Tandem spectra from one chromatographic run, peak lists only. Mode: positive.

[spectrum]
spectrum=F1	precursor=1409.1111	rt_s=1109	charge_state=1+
703.4834 (I=678)
704.5697 (I=31)
706.4377 (I=909)
717.5916 (I=34)
720.4802 (I=100)
887.7428 (I=38)
888.9122 (I=206)
889.5978 (I=999)

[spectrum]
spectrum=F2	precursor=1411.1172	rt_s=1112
703.5895 (I=353)
704.5511 (I=564)
705.5442 (I=351)
706.5127 (I=500)
707.4841 (I=906)
708.6067 (I=438)
719.7089 (I=52)
720.6411 (I=93)
721.5171 (I=92)
886.6848 (I=51)
889.0088 (I=140)
889.7675 (I=519)
890.5919 (I=999)
891.5493 (I=733)

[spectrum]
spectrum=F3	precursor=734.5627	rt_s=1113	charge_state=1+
183.9847 (I=999)
184.9790 (I=281)
185.9744 (I=109)

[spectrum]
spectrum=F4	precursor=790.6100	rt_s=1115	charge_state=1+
184.0655 (I=187)
262.2831 (I=47)
591.4906 (I=33)
605.5212 (I=262)
610.6120 (I=61)
649.4678 (I=999)
731.6475 (I=32)
732.5210 (I=273)

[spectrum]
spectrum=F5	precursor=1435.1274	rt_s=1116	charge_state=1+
702.4318 (I=40)
703.6659 (I=606)
704.6965 (I=586)
717.6288 (I=45)
732.5774 (I=779)
733.5991 (I=770)
746.6149 (I=84)
747.6372 (I=101)
914.7738 (I=110)
915.6957 (I=902)
916.6611 (I=999)

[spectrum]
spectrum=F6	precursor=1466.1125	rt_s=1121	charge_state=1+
732.5174 (I=607)
733.5425 (I=999)
734.5351 (I=522)
746.5219 (I=74)
747.5756 (I=127)
748.5582 (I=82)
916.6387 (I=50)
917.5765 (I=35)
1406.9281 (I=62)

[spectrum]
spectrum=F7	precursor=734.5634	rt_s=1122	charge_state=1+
184.0539 (I=999)
185.0669 (I=278)
186.0719 (I=117)

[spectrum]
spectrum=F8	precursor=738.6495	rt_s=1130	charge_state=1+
184.0999 (I=999)
185.0969 (I=144)
721.6638 (I=198)

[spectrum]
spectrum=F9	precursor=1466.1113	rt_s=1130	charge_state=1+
732.4760 (I=609)
733.5272 (I=999)
734.5179 (I=555)
746.5385 (I=77)
747.5101 (I=113)
748.5303 (I=77)
915.7211 (I=46)
916.6847 (I=63)
917.6384 (I=36)
1407.0305 (I=52)

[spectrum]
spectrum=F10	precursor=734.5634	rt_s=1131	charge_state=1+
184.0291 (I=999)
185.0405 (I=296)
186.0530 (I=114)

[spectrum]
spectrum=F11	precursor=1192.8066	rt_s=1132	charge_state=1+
841.5380 (I=202)
897.6218 (I=257)
899.6133 (I=175)
951.4615 (I=159)
989.6686 (I=428)
1006.2822 (I=402)
1007.4756 (I=932)
1045.7957 (I=680)
1061.6848 (I=205)
1062.5917 (I=290)
1063.4681 (I=999)
1101.8075 (I=439)
1119.0190 (I=675)
1119.7582 (I=708)

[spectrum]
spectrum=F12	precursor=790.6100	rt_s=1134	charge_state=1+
184.0334 (I=74)
605.6191 (I=241)
649.5438 (I=999)
731.6428 (I=33)
732.5981 (I=178)

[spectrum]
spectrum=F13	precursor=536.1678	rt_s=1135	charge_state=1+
91.0578 (I=33)
149.0457 (I=386)
167.0563 (I=188)
221.0855 (I=80)
223.0648 (I=96)
225.0441 (I=35)
239.0963 (I=71)
281.0526 (I=393)
299.0633 (I=999)
341.0194 (I=57)
344.9781 (I=186)
359.0303 (I=162)
415.0388 (I=439)
503.1103 (I=34)

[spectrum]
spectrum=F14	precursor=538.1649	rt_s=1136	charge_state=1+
149.0458 (I=602)
150.0453 (I=102)
151.0423 (I=165)
167.0565 (I=270)
281.0528 (I=309)
282.0535 (I=135)
283.0504 (I=360)
299.0634 (I=802)
300.0643 (I=389)
301.0610 (I=999)
346.9761 (I=252)
361.0285 (I=210)
416.0397 (I=139)
417.0373 (I=720)

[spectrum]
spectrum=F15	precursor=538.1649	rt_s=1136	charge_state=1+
281.0755 (I=163)
282.0628 (I=96)
283.0830 (I=203)
504.4959 (I=62)
505.1563 (I=540)
520.5366 (I=194)
521.1738 (I=999)

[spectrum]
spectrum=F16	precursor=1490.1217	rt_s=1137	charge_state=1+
732.5341 (I=946)
746.5558 (I=121)
758.5389 (I=999)
772.5411 (I=138)
915.5690 (I=48)
941.6289 (I=54)
1431.0067 (I=59)

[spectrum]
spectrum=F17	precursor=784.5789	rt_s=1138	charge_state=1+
184.0433 (I=999)
185.0433 (I=231)
186.0647 (I=60)
723.5631 (I=35)
724.5541 (I=116)
725.5375 (I=48)

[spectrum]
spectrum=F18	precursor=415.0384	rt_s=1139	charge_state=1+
107.0686 (I=53)
119.1585 (I=49)
159.1835 (I=109)
213.1355 (I=47)
219.0817 (I=111)
249.2360 (I=47)
309.2319 (I=278)
327.0417 (I=999)
328.0997 (I=52)
341.2800 (I=51)
344.8581 (I=40)
379.0421 (I=62)
397.7106 (I=97)
398.4412 (I=46)

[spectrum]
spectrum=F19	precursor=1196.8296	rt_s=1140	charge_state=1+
219.1755 (I=565)
220.1789 (I=303)
563.2302 (I=679)
564.2336 (I=999)
565.2370 (I=463)
619.2926 (I=366)
620.2965 (I=601)
621.2994 (I=343)
675.3568 (I=307)
676.3594 (I=592)
677.3621 (I=413)
732.4221 (I=715)
733.4247 (I=558)
901.6116 (I=320)

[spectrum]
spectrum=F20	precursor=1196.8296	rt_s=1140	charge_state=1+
676.4225 (I=448)
729.1725 (I=599)
730.2148 (I=654)
731.2966 (I=650)
732.4485 (I=669)
733.4283 (I=338)
785.2684 (I=661)
786.2678 (I=906)
787.2570 (I=602)
841.2388 (I=591)
842.2671 (I=999)
843.3298 (I=559)
897.5923 (I=345)
898.5227 (I=473)

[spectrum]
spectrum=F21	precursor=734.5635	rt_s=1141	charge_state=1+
184.1007 (I=999)
185.0837 (I=296)
186.1060 (I=127)
482.3706 (I=34)

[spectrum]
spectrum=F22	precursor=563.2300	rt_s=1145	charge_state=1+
149.0382 (I=213)
159.0703 (I=236)
171.0204 (I=157)
189.0968 (I=86)
201.0675 (I=238)
213.0760 (I=212)
219.0839 (I=90)
231.0992 (I=357)
249.0999 (I=459)
367.2433 (I=93)
379.1406 (I=201)
397.1801 (I=353)
415.2126 (I=167)
457.2025 (I=999)

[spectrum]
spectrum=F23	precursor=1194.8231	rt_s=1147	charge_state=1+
563.2518 (I=188)
619.2892 (I=246)
675.3646 (I=417)
728.0494 (I=130)
729.2128 (I=609)
731.4203 (I=621)
784.5493 (I=413)
785.3065 (I=540)
787.5061 (I=107)
840.9080 (I=999)
843.4919 (I=104)
895.9649 (I=106)
897.1692 (I=382)
899.5654 (I=105)

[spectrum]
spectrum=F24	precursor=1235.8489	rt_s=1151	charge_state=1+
259.2324 (I=264)
504.3817 (I=191)
897.6130 (I=999)
936.7126 (I=85)
1176.6161 (I=468)
1191.9479 (I=695)
1200.7709 (I=443)

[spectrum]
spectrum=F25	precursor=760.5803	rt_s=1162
184.0162 (I=999)
185.0051 (I=259)
186.0385 (I=83)
478.1979 (I=98)
506.3267 (I=71)
701.6016 (I=70)
717.4623 (I=48)

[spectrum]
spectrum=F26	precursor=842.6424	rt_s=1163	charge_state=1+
125.0008 (I=33)
146.9825 (I=53)
184.0743 (I=999)
219.1761 (I=61)
413.2119 (I=39)
475.2189 (I=34)
477.2297 (I=36)
657.5874 (I=65)
659.5046 (I=129)
760.4905 (I=782)
783.5077 (I=30)
784.4915 (I=61)

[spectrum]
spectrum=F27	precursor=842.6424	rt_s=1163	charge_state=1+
183.9665 (I=49)
558.2682 (I=42)
560.3375 (I=50)
656.6146 (I=41)
657.5989 (I=339)
701.4808 (I=273)
741.5676 (I=51)
760.5097 (I=666)
761.3843 (I=48)
782.7280 (I=75)
783.5718 (I=307)
784.5463 (I=999)
785.4307 (I=43)
824.6672 (I=31)

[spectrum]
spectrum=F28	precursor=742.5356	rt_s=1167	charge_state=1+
146.9827 (I=999)
184.0744 (I=456)
427.2251 (I=34)
537.4909 (I=473)
559.4729 (I=525)
601.5134 (I=37)
683.4662 (I=231)
742.5416 (I=100)

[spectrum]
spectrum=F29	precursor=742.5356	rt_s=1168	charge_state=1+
184.0746 (I=47)
537.5805 (I=36)
559.5484 (I=267)
600.7347 (I=46)
601.5947 (I=180)
683.4807 (I=999)
684.1756 (I=534)

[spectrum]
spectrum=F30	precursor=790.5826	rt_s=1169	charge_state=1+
184.0710 (I=546)
550.3945 (I=69)
605.6099 (I=999)
648.5840 (I=201)
649.5961 (I=298)
745.7254 (I=40)
746.5438 (I=215)
747.5217 (I=105)

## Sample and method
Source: Homo sapiens
MS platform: LTQ Orbitrap Velos
Preparation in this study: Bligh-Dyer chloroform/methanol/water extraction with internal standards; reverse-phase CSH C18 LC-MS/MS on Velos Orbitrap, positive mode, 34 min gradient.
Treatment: viral protein NSP9 plasmid
Time: 48 h
Strain: HEK293T
Material: cells
Study: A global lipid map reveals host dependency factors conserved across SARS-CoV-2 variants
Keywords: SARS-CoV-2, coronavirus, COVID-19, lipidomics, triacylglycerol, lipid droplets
